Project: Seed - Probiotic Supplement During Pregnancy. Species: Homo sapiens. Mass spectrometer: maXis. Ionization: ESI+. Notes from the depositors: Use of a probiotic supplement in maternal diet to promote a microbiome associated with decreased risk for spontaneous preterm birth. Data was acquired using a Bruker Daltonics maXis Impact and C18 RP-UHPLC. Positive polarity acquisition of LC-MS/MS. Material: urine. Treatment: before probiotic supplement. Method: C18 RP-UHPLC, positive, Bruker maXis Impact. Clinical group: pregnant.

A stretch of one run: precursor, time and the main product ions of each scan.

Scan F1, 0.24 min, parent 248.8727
MZ	RelativeIntensity
92.050	41
94.066	32
101.019	34
104.109	31
112.897	124
114.895	43
129.015	80
136.050	423
137.072	999
138.066	88
143.119	37
144.102	40
147.026	52
165.038	31
179.066	28

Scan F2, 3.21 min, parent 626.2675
MZ	RelativeIntensity
407.256	61
450.243	409
451.244	165
452.258	50
623.030	519
624.037	192
626.271	999

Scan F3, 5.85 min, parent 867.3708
MZ	RelativeIntensity
90.976	25
453.169	999
454.169	283
455.170	104
456.164	41

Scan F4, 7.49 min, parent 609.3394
MZ	RelativeIntensity
607.325	786
609.339	999

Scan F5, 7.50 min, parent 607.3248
MZ	RelativeIntensity
605.312	86
607.327	999

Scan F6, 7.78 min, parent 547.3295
MZ	RelativeIntensity
263.054	56
319.110	300
320.115	46
375.175	999
376.177	287
377.182	63
431.235	336
432.240	122
487.297	84
488.299	47
509.279	212
510.281	57

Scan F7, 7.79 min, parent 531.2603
MZ	RelativeIntensity
319.110	70
375.175	147
376.171	36
531.260	999

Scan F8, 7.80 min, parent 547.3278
MZ	RelativeIntensity
263.049	72
264.053	35
319.075	34
319.112	328
320.114	76
375.173	999
376.176	251
377.184	26
431.233	313
432.241	107
433.240	38
487.296	88
488.300	51
509.278	320
510.272	64

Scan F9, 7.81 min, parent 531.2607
MZ	RelativeIntensity
319.111	50
375.171	121
531.260	999

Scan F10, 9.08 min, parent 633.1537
MZ	RelativeIntensity
223.063	8
225.051	6
358.068	16
429.099	8
633.150	999

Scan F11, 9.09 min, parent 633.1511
MZ	RelativeIntensity
184.887	6
223.066	16
224.060	5
225.058	12
269.003	9
281.051	5
355.074	10
356.072	11
357.071	12
633.151	999

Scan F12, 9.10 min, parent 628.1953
MZ	RelativeIntensity
223.065	503
225.043	146
267.001	174
268.001	132
281.053	211
282.052	246
285.010	446
299.067	354
301.053	184
341.022	421
355.072	999
356.076	483
357.072	198
359.034	200
371.112	302
